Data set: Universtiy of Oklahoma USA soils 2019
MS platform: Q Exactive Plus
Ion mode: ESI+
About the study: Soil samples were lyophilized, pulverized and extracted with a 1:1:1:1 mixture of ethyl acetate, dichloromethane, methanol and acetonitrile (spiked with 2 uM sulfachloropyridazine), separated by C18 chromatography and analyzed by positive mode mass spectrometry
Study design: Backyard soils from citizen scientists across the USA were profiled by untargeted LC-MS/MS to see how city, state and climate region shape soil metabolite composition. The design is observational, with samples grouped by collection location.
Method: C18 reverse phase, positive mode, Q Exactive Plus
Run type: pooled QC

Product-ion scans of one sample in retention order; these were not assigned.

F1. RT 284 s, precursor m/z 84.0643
m/z 56.0502 | int 100 / m/z 82.0662 | int 4.

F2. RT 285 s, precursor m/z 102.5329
m/z 56.9655 | int 100 / m/z 79.0184 | int 44 / m/z 88.0235 | int 19 / m/z 70.0131 | int 9.

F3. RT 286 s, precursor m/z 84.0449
m/z 84.0448 | int 100 / m/z 56.0502 | int 21.

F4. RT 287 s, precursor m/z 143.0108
m/z 122.0193 | int 100 / m/z 97.0079 | int 10 / m/z 78.9975 | int 6 / m/z 60.9871 | int 4 / m/z 121.9662 | int 4 / m/z 104.0088 | int 4.

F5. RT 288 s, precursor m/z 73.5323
m/z 56.0502 | int 100 / m/z 57.0342 | int 36 / m/z 71.7877 | int 13 / m/z 54.7617 | int 7.

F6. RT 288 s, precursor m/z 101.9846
m/z 56.9655 | int 100 / m/z 79.0184 | int 52 / m/z 88.0236 | int 27 / m/z 70.0131 | int 14.

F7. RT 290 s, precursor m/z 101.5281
m/z 56.9655 | int 100 / m/z 79.0183 | int 53 / m/z 70.0131 | int 18 / m/z 88.0235 | int 18.

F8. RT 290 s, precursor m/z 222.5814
m/z 176.9804 | int 100 / m/z 199.9964 | int 80 / m/z 194.9911 | int 15 / m/z 56.9655 | int 12 / m/z 181.9856 | int 9 / m/z 202.0385 | int 8 / m/z 188.0229 | int 7 / m/z 103.0069 | int 6 / m/z 158.9695 | int 6 / m/z 54.0345 | int 5 / m/z 174.9849 | int 4 / m/z 184.0281 | int 3.

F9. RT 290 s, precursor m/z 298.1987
m/z 81.0190 | int 100 / m/z 221.1750 | int 33 / m/z 94.0265 | int 30 / m/z 84.9602 | int 25 / m/z 236.1615 | int 21 / m/z 232.9270 | int 17 / m/z 158.9274 | int 17 / m/z 178.1194 | int 15 / m/z 150.0888 | int 13 / m/z 176.9382 | int 13 / m/z 298.1971 | int 12 / m/z 250.9371 | int 7 / m/z 164.1050 | int 7 / m/z 233.9316 | int 7.

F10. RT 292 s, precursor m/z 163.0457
m/z 140.0296 | int 100 / m/z 163.0457 | int 58 / m/z 139.9821 | int 25 / m/z 116.9662 | int 13 / m/z 138.0338 | int 8 / m/z 122.0190 | int 7 / m/z 105.0338 | int 7 / m/z 80.9455 | int 7 / m/z 84.9602 | int 5.

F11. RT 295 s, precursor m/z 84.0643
m/z 56.0502 | int 100.

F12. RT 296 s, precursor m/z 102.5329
m/z 56.9655 | int 100 / m/z 79.0184 | int 47 / m/z 88.0236 | int 23 / m/z 70.0133 | int 10.

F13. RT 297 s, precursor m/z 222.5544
m/z 176.9804 | int 100 / m/z 199.9964 | int 73 / m/z 56.9655 | int 20 / m/z 194.9911 | int 14 / m/z 181.9859 | int 8 / m/z 158.9695 | int 6 / m/z 97.9916 | int 6 / m/z 174.9848 | int 5 / m/z 171.9917 | int 4 / m/z 82.9955 | int 4.

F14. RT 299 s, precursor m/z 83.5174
m/z 56.0502 | int 100 / m/z 64.8878 | int 49 / m/z 59.9110 | int 49.

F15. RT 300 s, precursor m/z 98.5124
m/z 56.9655 | int 100.

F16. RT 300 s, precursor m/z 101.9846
m/z 56.9655 | int 100 / m/z 79.0183 | int 49 / m/z 88.0235 | int 21 / m/z 70.0131 | int 14.

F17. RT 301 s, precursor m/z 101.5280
m/z 56.9655 | int 100 / m/z 79.0183 | int 52 / m/z 88.0235 | int 17 / m/z 70.0131 | int 16.

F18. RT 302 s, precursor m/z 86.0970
m/z 86.0968 | int 100 / m/z 69.0704 | int 26 / m/z 69.0340 | int 13 / m/z 58.0659 | int 12 / m/z 68.0501 | int 4.

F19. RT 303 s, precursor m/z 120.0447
m/z 102.0916 | int 100 / m/z 120.0453 | int 7 / m/z 57.9200 | int 5 / m/z 51.8953 | int 4.

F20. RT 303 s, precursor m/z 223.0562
m/z 176.9805 | int 100 / m/z 199.9964 | int 76 / m/z 194.9911 | int 14 / m/z 181.9856 | int 9 / m/z 158.9695 | int 7 / m/z 149.0232 | int 6 / m/z 56.9655 | int 5 / m/z 174.9848 | int 4.

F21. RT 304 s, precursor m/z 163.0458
m/z 140.0297 | int 100 / m/z 163.0458 | int 57 / m/z 139.9819 | int 19 / m/z 116.9663 | int 9 / m/z 138.0336 | int 8 / m/z 122.0190 | int 8 / m/z 105.0337 | int 7 / m/z 80.9454 | int 7 / m/z 84.9601 | int 5.

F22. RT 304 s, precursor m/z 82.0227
m/z 56.9655 | int 100 / m/z 67.5104 | int 18 / m/z 76.5158 | int 12 / m/z 71.1714 | int 7.

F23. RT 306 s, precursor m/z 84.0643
m/z 56.0501 | int 100 / m/z 55.9047 | int 4 / m/z 65.9562 | int 4 / m/z 55.0551 | int 4.

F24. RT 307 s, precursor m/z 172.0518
m/z 148.9768 | int 100 / m/z 130.9664 | int 73 / m/z 130.0098 | int 44 / m/z 107.9507 | int 38 / m/z 89.9403 | int 30 / m/z 88.9529 | int 29 / m/z 121.0047 | int 28 / m/z 56.9655 | int 27 / m/z 125.9608 | int 25 / m/z 71.9299 | int 15 / m/z 72.0814 | int 10 / m/z 153.0258 | int 10 / m/z 136.0696 | int 10 / m/z 139.0157 | int 10.

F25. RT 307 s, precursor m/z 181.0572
m/z 56.9655 | int 100 / m/z 98.9756 | int 86 / m/z 116.9860 | int 81 / m/z 134.9964 | int 55 / m/z 111.9685 | int 44 / m/z 84.9603 | int 22 / m/z 158.0124 | int 20 / m/z 97.9917 | int 19 / m/z 140.0019 | int 18 / m/z 139.0392 | int 7 / m/z 116.0022 | int 7 / m/z 181.0569 | int 5 / m/z 139.9635 | int 5 / m/z 70.9424 | int 5.

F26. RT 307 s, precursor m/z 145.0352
m/z 122.0193 | int 100 / m/z 145.0350 | int 15 / m/z 97.0079 | int 10 / m/z 78.9975 | int 7 / m/z 121.9662 | int 6 / m/z 60.9872 | int 5 / m/z 104.0087 | int 4.

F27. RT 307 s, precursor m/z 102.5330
m/z 56.9655 | int 100 / m/z 79.0184 | int 38 / m/z 88.0235 | int 13 / m/z 70.0130 | int 11.

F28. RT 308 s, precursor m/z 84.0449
m/z 84.0448 | int 100 / m/z 56.0502 | int 19 / m/z 79.9838 | int 1.

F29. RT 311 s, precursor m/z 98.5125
m/z 56.9655 | int 100.

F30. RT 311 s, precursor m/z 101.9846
m/z 56.9655 | int 100 / m/z 79.0184 | int 50 / m/z 88.0235 | int 20 / m/z 70.0131 | int 16.
